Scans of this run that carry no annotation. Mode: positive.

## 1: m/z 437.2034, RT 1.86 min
98.0633=165 109.8591=159 120.0510=175 130.0504=205
136.0811=190 147.0780=757 169.1345=192 184.1096=178
188.0699=288 244.1279=1000

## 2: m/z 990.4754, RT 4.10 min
182.9463=179 226.1527=344 274.1721=169 504.2842=220
530.2817=205 712.3463=191 760.3179=303 875.4143=322
879.4235=224 990.4780=1000

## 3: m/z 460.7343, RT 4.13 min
120.0792=264 169.1320=264 213.1239=353 227.1002=245
229.1533=1000 230.1161=228 245.1304=436 358.1425=228
414.6855=349 415.1799=220

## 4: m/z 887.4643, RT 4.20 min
335.9369=90 365.2175=203 366.2251=93 480.2818=306
481.2840=124 772.3998=95 773.4146=95 790.4099=161
885.4143=92 887.4646=1000

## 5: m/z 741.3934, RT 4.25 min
229.1572=363 233.1235=207 244.1308=168 245.1286=203
251.1169=153 344.1830=190 485.2545=218 512.2460=153
588.7197=190 741.3925=1000

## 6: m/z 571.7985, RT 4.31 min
116.0702=335 183.1537=319 195.1137=327 229.1568=394
230.1140=1000 277.1589=476 337.2259=335 360.1913=311
365.2200=366 409.2411=309

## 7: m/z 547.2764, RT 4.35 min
198.1232=153 211.1446=209 226.1187=150 229.1555=1000
229.1857=166 230.1543=259 273.1214=280 344.1777=147
396.2204=137 398.1620=180

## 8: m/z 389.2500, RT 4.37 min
123.0558=138 127.0482=151 131.0474=143 149.0213=334
194.0922=140 222.1111=151 229.0937=145 307.1907=166
344.1963=166 389.2505=1000

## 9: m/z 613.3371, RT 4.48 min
185.1608=217 229.1576=159 230.1155=237 259.1542=431
260.1569=267 287.1487=1000 288.1496=254 337.2242=175
529.7191=163 610.3205=166

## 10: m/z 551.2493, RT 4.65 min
229.1534=270 246.1643=260 251.1358=467 277.0931=562
305.0880=270 323.1075=308 420.1582=381 438.1604=1000
533.2397=552 551.2474=759

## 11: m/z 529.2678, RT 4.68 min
116.0683=62 130.0634=210 131.0724=96 227.1179=710
228.1212=195 229.1567=157 255.1140=1000 256.1143=158
257.1255=61 283.1069=275

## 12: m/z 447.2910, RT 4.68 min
86.1016=114 87.0431=111 110.0719=129 166.1017=114
193.9872=124 291.1523=126 316.3628=121 395.2728=116
404.3674=126 447.2932=1000

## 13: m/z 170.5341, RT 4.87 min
85.0662=530 90.9036=550 127.0348=420 128.0473=340
128.0653=560 131.0042=250 141.0179=710 152.0507=1000
153.0434=480 164.8511=340

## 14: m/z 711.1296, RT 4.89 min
207.0556=573 208.0577=214 225.0653=1000 226.0687=329
274.1172=173 299.0373=177 317.0410=296 384.0448=267
386.0273=192 387.1997=188

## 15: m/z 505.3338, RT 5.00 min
123.0670=129 131.0567=144 172.1146=148 194.1368=163
217.1181=136 222.0049=150 249.0862=159 282.0559=142
337.1485=146 505.3379=1000

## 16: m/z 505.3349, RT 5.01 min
168.1100=128 241.0912=121 245.7528=101 276.1607=137
305.1214=126 353.1909=107 355.9722=110 387.2003=104
423.6847=129 505.3381=1000

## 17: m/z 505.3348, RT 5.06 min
109.0378=116 213.0684=118 277.9807=132 283.0481=122
295.8828=124 297.9984=176 339.2249=190 362.1687=138
368.8501=142 505.3322=1000

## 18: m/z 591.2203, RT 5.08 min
115.0406=115 137.0244=115 160.0804=117 229.1617=115
237.0956=113 254.1159=130 263.0545=117 307.1053=1000
308.1069=365 333.0731=133

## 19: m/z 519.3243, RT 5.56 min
120.0839=126 150.0121=113 155.9944=116 175.1664=111
197.0896=110 202.1023=110 233.8285=116 260.1650=1000
261.1693=395 436.7100=111

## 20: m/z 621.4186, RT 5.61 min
112.9964=121 131.0022=154 200.0758=133 250.9125=135
356.9521=121 417.1187=117 447.1279=123 485.2783=127
498.5004=135 621.4223=1000

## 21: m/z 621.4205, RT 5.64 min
115.0342=90 149.0155=104 155.0895=96 192.8981=88
254.8230=88 342.1864=92 373.0125=96 414.9496=96
565.1251=99 621.4189=1000

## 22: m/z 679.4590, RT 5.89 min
98.9709=120 144.0485=132 147.0825=116 368.0751=116
404.1429=120 437.1577=120 453.1767=120 467.6692=146
670.0118=130 679.4578=1000

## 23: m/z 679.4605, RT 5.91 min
115.0405=107 131.0067=109 233.1935=114 249.0298=130
353.1277=127 453.1861=136 549.9352=132 568.6031=101
591.1104=107 679.4624=1000

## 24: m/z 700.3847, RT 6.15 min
139.0326=59 286.1807=1000 287.1843=238 305.0935=64
361.0081=62 368.0067=66 433.2762=63 437.1941=276
438.1986=120 438.2851=86

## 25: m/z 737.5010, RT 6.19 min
84.0844=172 117.0920=204 129.0999=185 169.0170=164
247.0694=164 360.1623=172 437.1885=405 468.9900=166
571.1837=169 737.5007=1000

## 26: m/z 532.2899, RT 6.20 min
83.0540=106 119.0865=174 186.8169=89 229.1526=86
303.1150=115 362.9595=95 437.1951=1000 438.1945=597
439.1992=229 440.2097=105

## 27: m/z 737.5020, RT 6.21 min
120.9655=220 129.0977=180 147.1116=123 231.0792=165
332.1515=154 360.1722=143 437.1945=365 439.2013=141
479.5753=127 737.5033=1000

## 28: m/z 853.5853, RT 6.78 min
115.9591=93 117.1029=90 120.0904=110 151.0013=92
288.9381=88 378.9674=106 515.8245=82 726.2505=96
747.7561=92 853.5850=1000

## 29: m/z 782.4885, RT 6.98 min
132.1029=470 153.1278=144 171.1419=315 239.0921=184
245.0343=192 537.2224=361 538.2188=214 689.3381=1000
690.3369=219 691.3502=232

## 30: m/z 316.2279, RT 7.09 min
84.9215=141 101.8876=139 145.0575=150 159.0677=940
160.0714=427 162.0536=331 172.0729=291 176.0725=139
186.0921=239 316.2294=1000

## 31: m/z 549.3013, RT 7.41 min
104.9915=205 149.0236=55 171.1431=49 216.1028=49
233.1092=91 259.1279=50 327.0809=56 379.1707=1000
380.1709=212 549.3085=100

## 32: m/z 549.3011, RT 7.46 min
95.9840=78 105.0154=79 149.0183=164 231.1187=94
233.1109=171 247.0105=78 357.1474=74 379.1704=1000
380.1721=283 381.1782=83

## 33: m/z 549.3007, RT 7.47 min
104.9920=113 215.1055=130 233.1124=74 258.1465=66
320.9228=61 345.2783=85 379.1709=1000 380.1793=76
547.3322=68 549.2961=83

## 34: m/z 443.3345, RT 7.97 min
147.1190=94 176.0646=87 202.9938=91 273.1990=79
274.1133=100 284.2704=82 313.2556=99 317.0988=87
418.0773=78 443.3342=1000

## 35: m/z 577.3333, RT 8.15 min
134.0204=111 202.1026=124 233.1167=142 261.1436=137
379.1693=1000 380.1718=221 407.2023=311 408.2076=290
575.3923=142 577.3313=207

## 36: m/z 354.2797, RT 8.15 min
115.9656=194 133.0281=218 159.0691=394 160.0703=159
172.0757=474 200.1095=159 201.1119=182 269.1301=241
324.3329=171 354.2823=1000

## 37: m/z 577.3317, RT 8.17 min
86.0979=128 149.0208=320 177.0788=115 233.1149=143
261.1413=157 379.1694=1000 380.1715=210 407.2005=565
408.2039=158 577.3311=256

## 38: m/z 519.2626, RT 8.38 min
142.9416=114 175.0138=119 196.0723=103 199.1294=124
251.0423=99 274.1364=110 307.1062=107 365.1831=99
505.4129=96 519.2605=1000

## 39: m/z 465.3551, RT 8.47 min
96.0892=79 123.1155=76 231.1821=82 311.2914=193
324.7983=83 328.3152=104 353.2325=138 353.2770=76
368.3472=124 465.3547=1000

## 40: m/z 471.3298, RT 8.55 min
102.0924=138 190.1223=148 251.0470=297 307.1077=504
318.6905=146 358.3057=140 363.1667=203 368.3927=168
468.4346=142 471.3319=1000

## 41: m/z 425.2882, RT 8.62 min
84.0809=65 114.0745=71 160.0374=67 162.0430=66
202.2128=67 299.2646=67 327.2887=66 367.7211=79
423.3680=59 425.2876=1000

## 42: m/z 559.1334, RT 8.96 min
184.8894=99 189.0626=115 283.2655=89 301.2104=1000
302.2151=297 306.0422=97 319.2225=92 357.0770=92
519.3206=91 559.1340=297

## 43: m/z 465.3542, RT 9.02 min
102.0982=122 166.0810=78 189.1609=85 238.1399=93
317.2080=85 350.2006=72 353.2339=75 355.2333=77
463.3586=75 465.3559=1000

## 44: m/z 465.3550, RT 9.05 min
80.9552=47 101.9938=55 162.8992=47 176.0907=53
305.3018=60 353.2269=139 353.2654=51 430.3432=50
463.3047=64 465.3526=1000

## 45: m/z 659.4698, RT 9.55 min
133.0899=113 140.0683=132 350.9865=128 363.2175=117
495.2619=414 551.3258=370 595.3611=126 607.3785=230
657.3580=198 659.4689=1000

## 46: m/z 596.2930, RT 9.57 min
95.0863=133 142.9342=104 156.1755=87 172.0310=90
177.1106=101 310.3091=178 312.2920=94 328.3330=79
498.2799=93 596.2941=1000

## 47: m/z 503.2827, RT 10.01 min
158.1644=175 167.9310=153 210.0528=172 282.1427=181
379.8814=156 424.2990=164 457.2806=325 458.2813=200
501.4429=200 503.2812=1000

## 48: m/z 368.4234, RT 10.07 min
77.0436=124 120.0816=128 140.0753=76 166.1555=76
174.0498=81 183.1913=84 184.1680=74 349.3125=84
366.2395=74 368.4275=1000

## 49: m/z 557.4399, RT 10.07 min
113.0661=148 226.9937=131 233.1205=133 237.1197=131
251.9998=148 322.1453=186 333.1051=148 457.2877=191
463.7188=126 557.4390=1000

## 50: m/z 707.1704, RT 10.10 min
87.0458=202 117.0897=240 355.0704=195 357.0631=186
551.3280=314 563.5077=419 577.5173=184 578.5293=184
607.3865=247 707.1710=1000

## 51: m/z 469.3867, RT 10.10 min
125.0596=137 162.9069=96 175.0320=89 199.1375=89
249.2586=91 289.7901=81 390.9409=97 466.3722=96
466.8145=81 469.3864=1000

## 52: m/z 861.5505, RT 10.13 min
415.1750=1000 471.2355=538 471.2802=181 472.2456=407
527.3003=715 528.3016=332 581.2338=321 675.3494=299
731.4180=177 732.4457=170

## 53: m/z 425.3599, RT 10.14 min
86.0591=92 120.9829=113 153.8489=95 163.0363=102
184.8874=146 207.1955=101 258.1397=122 284.8233=101
413.7549=99 425.3590=1000

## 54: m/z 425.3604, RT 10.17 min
83.0849=92 86.1071=89 123.1198=94 162.0479=90
184.8890=133 213.1640=108 255.1303=94 274.0997=84
301.1410=98 425.3600=1000

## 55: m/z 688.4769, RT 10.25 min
85.1047=117 239.2366=127 549.4855=221 550.4922=158
551.5049=1000 576.3525=115 685.4354=243 686.4459=171
686.5363=113 688.4784=402

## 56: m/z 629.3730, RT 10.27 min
90.9757=175 183.9481=197 200.8553=177 225.0601=188
296.9918=180 297.0877=208 444.0810=175 467.2056=191
604.4467=191 629.3723=1000

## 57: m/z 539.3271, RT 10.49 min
184.8878=124 281.2971=195 282.2796=1000 283.2864=243
299.3081=179 371.1719=134 497.2753=185 510.7588=103
537.2488=133 537.5370=94

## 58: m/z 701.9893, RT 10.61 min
97.0758=586 119.0879=767 120.0861=767 200.9540=612
235.1770=715 273.1913=707 470.3350=586 543.7385=646
563.5094=1000 654.4336=707

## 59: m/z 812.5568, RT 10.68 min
87.0459=951 101.1008=623 118.0950=631 145.1105=615
203.1305=795 204.1261=877 229.1457=623 261.1713=1000
287.1922=631 321.7256=705

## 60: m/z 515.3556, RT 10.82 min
175.0294=144 177.0709=123 184.8956=125 250.8051=138
269.1951=142 273.1758=129 274.1887=153 302.8166=127
304.9790=125 515.3534=1000

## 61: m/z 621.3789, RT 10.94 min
313.1796=1000 314.1902=183 315.1724=224 553.3846=500
554.3932=228 555.3872=233 573.3668=201 618.9556=176
619.3679=753 619.4332=306

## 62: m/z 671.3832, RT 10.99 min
114.9148=173 200.9653=194 226.9498=185 233.1814=194
252.8812=176 283.2591=227 544.3691=185 669.4235=382
669.4649=397 671.3843=1000

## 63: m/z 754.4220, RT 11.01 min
87.0451=120 90.9854=108 158.9690=115 269.9822=120
333.1495=107 448.1675=152 553.3819=133 616.5111=150
666.3264=175 754.4230=1000

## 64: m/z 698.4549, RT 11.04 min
87.0414=893 124.0927=960 229.1409=880 241.2153=867
244.1667=906 255.1629=906 361.8634=893 364.2498=1000
671.7188=973 679.4550=933

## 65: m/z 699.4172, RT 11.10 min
176.0683=110 186.1306=135 210.0472=110 226.9574=128
462.9579=110 471.8368=159 589.3042=347 645.3590=266
646.3706=211 699.4167=1000

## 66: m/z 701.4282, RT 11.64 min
90.9764=118 176.0672=144 203.1297=126 226.9514=171
362.9275=137 429.8613=123 463.2977=137 698.4523=139
698.9485=133 701.4286=1000

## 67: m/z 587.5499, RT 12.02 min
158.9659=150 175.0432=145 216.9253=132 226.9549=153
315.0182=135 459.3728=112 521.2407=118 583.8893=128
585.5278=102 587.5507=1000

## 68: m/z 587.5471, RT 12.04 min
80.9498=102 90.9794=102 132.9871=96 158.9628=108
176.0688=141 184.8906=117 216.9250=146 226.9525=285
585.5341=169 587.5491=1000

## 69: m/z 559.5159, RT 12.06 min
90.9779=176 158.9650=147 175.0526=146 216.9210=191
218.9265=138 226.9471=170 345.9757=132 515.3227=236
557.4219=127 559.5154=1000

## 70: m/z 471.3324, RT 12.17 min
179.1835=142 193.1636=169 200.8616=152 200.9602=130
204.0636=152 243.1243=126 279.0765=162 425.3122=118
469.3983=138 471.3326=1000

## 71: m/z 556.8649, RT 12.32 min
70.9976=392 87.0471=890 158.9632=403 175.0369=409
186.8911=387 216.9238=1000 226.9509=972 271.2775=563
393.9709=381 553.8607=569

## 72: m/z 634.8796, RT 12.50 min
90.9764=220 108.0893=144 132.9846=241 137.1384=150
158.9635=152 175.0323=186 216.9229=188 226.9537=1000
363.9307=207 633.2769=131

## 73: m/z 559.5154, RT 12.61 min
90.9782=202 107.9689=148 162.0517=238 216.9233=164
218.9152=126 226.9509=158 393.4081=130 499.9640=136
536.3816=130 559.5128=1000

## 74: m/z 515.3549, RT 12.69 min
90.9783=234 175.0338=271 176.0675=398 184.8919=226
189.0463=201 227.0477=201 263.9889=211 312.0427=221
469.3177=208 515.3512=1000

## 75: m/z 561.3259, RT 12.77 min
122.9832=139 158.9594=132 176.0622=212 220.9578=149
268.2538=151 345.1864=163 515.3096=163 559.3778=623
559.5143=554 561.3267=1000

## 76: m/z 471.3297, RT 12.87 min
132.9872=213 162.0511=154 184.8828=172 364.2007=166
385.2327=145 396.9675=192 430.3492=139 439.8448=210
445.2731=163 471.3314=1000

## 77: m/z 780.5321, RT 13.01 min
118.0866=199 200.1179=236 203.1297=224 495.2950=191
551.3238=727 552.3347=219 607.3954=604 608.3966=396
663.4561=1000 664.4578=472

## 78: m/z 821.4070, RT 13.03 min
160.0876=78 175.9563=52 229.1432=66 291.2335=58
482.9639=53 537.3921=62 685.4370=1000 686.4367=434
687.4393=117 818.6505=87

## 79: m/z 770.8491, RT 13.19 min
111.0895=348 158.9654=206 178.0271=112 195.0029=101
226.9511=1000 294.9380=362 362.9259=390 392.9206=101
430.9115=312 498.8906=197

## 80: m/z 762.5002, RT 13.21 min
102.1295=135 167.9928=135 184.0730=295 185.9921=145
195.0016=214 198.9722=134 216.9216=353 226.9535=282
480.2451=120 762.5031=1000

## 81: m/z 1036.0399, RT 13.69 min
115.0350=247 624.4184=139 637.3104=141 781.2787=137
821.1254=154 841.2416=131 852.0176=127 922.0365=171
943.9939=1000 945.0054=148

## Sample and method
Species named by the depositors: Homo sapiens
Instrument: maXis
Preparation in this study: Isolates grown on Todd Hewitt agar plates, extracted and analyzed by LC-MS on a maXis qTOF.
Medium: Todd Hewitt agar
Material: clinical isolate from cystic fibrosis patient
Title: CF Strains Todd Hewitt Agar
Tags: Cystic fibrosis, bacterial isolates
